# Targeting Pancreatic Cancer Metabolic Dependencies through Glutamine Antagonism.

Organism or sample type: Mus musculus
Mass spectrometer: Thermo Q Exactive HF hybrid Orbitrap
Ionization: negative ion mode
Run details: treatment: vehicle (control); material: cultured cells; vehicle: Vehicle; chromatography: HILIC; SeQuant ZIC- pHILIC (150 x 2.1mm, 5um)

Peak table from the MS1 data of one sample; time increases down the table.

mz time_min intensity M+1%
165.9781 10.87 9.6e4 -
549.1731 10.87 8.9e4 -
117.0179 10.87 8.1e4 -
78.0153 10.87 7.9e4 -
145.0491 10.87 7.4e4 -
217.0877 10.87 7.2e4 -
78.0373 10.87 7.1e4 -
417.1780 10.87 6.5e4 -
291.9833 10.87 6.2e4 -
282.0641 10.87 5.4e4 -
78.0367 10.87 5.3e4 -
157.0494 10.87 5.1e4 -
376.1349 10.87 4.5e4 -
116.0339 10.87 4.2e4 -
78.0032 10.87 4.0e4 -
373.1350 10.87 4.0e4 -
481.1124 10.87 4.0e4 -
78.0250 10.87 3.8e4 -
403.1569 10.87 3.8e4 -
170.8321 10.87 3.8e4 -
303.2321 10.87 3.7e4 -
551.1700 10.87 3.6e4 -
121.9604 10.87 3.6e4 -
352.0269 10.87 3.6e4 -
187.0965 10.87 3.6e4 -
121.9264 10.87 3.5e4 -
143.0336 10.87 3.5e4 -
78.0169 10.87 3.1e4 -
98.9836 10.87 2.9e4 -
115.0387 10.87 2.8e4 -
297.2424 10.87 2.6e4 -
121.8972 10.87 2.6e4 -
214.9760 10.90 1.8e5 -
118.0270 10.90 1.5e5 -
121.9153 10.90 1.1e5 -
242.0125 10.90 9.9e4 -
96.9516 10.90 8.5e4 -
121.8921 10.90 6.5e4 -
216.9722 10.90 6.4e4 -
172.0087 10.90 6.1e4 -
167.8362 10.90 6.0e4 -
167.8353 10.90 5.7e4 -
132.8394 10.90 5.2e4 -
279.2320 10.90 5.0e4 -
187.0602 10.90 5.0e4 -
134.8356 10.90 5.0e4 -
111.0073 10.90 4.6e4 -
159.0657 10.90 4.4e4 -
164.8350 10.90 3.7e4 -
152.9952 10.90 3.6e4 -
166.0383 10.90 3.6e4 -
89.0079 10.90 3.5e4 -
189.0760 10.90 3.4e4 -
78.0313 10.90 3.4e4 -
116.0704 10.90 3.3e4 -
194.4080 10.90 3.0e4 -
98.9480 10.90 3.0e4 -
121.9282 10.90 2.9e4 -
309.2789 10.90 2.8e4 -
78.0097 10.90 2.8e4 -
217.0710 10.90 2.8e4 -
149.0454 10.90 2.7e4 -
160.8412 10.92 1.6e5 -
165.0395 10.92 1.6e5 -
154.0272 10.92 1.5e5 -
162.8382 10.92 1.3e5 -
479.1156 10.92 1.2e5 -
121.9373 10.92 8.2e4 -
78.0152 10.92 7.9e4 -
142.0245 10.92 7.6e4 -
226.0474 10.92 7.6e4 -
78.0255 10.92 6.5e4 -
199.8040 10.92 6.4e4 -
322.0940 10.92 5.7e4 -
176.0551 10.92 5.5e4 -
487.6529 10.92 5.3e4 -
383.0986 10.92 5.2e4 -
138.8593 10.92 5.1e4 -
241.0711 10.92 4.8e4 -
152.9942 10.92 4.6e4 -
215.0092 10.92 4.4e4 -
88.0027 10.92 3.9e4 -
196.0398 10.92 3.6e4 -
192.0322 10.92 3.5e4 -
121.9206 10.92 3.4e4 -
305.2477 10.92 3.3e4 -
110.0709 10.92 3.3e4 -
121.8698 10.92 3.2e4 -
155.0578 10.92 2.9e4 -
124.9996 10.92 2.9e4 -
195.6956 10.92 2.8e4 -
162.0755 10.95 1.3e5 -
171.0461 10.95 1.0e5 -
197.8070 10.95 1.0e5 -
195.8099 10.95 7.9e4 -
93.0444 10.95 7.4e4 -
121.9136 10.95 6.6e4 -
78.0378 10.95 6.4e4 -
132.8944 10.95 5.6e4 -
125.8980 10.95 4.6e4 -
